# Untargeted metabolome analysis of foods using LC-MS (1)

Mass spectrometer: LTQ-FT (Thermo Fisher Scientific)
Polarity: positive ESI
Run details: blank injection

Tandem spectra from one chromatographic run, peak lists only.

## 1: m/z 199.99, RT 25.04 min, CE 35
#M/Z,INTENSITY
187.85,4
182.14,5
158.92,100
95.89,5
83.96,3
79.00,4

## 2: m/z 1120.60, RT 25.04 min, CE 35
#M/Z,INTENSITY
940.84,36
878.48,100
601.37,64

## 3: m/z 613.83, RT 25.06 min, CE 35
#M/Z,INTENSITY
595.34,67
572.71,100
544.70,100

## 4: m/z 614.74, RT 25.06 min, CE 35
#M/Z,INTENSITY
550.57,100
410.20,26
401.06,20
287.05,35

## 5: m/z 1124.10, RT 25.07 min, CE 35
#M/Z,INTENSITY
1040.71,47
993.26,100
978.07,54
891.10,27

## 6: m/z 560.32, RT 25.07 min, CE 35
#M/Z,INTENSITY
553.02,100
550.87,78
542.02,34
519.13,65
216.99,48
179.53,41

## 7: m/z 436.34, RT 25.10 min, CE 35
#M/Z,INTENSITY
392.24,100
318.52,39

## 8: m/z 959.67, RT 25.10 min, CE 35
#M/Z,INTENSITY
941.11,100
289.63,35

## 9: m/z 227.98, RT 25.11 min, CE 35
#M/Z,INTENSITY
213.23,4
209.90,11
192.54,29
191.34,3
186.91,100
154.14,11
134.79,5
93.05,4

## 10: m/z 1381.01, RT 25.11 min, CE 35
#M/Z,INTENSITY
660.23,100

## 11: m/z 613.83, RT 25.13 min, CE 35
#M/Z,INTENSITY
491.85,100

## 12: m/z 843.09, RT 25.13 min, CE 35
#M/Z,INTENSITY
639.74,69
550.43,100
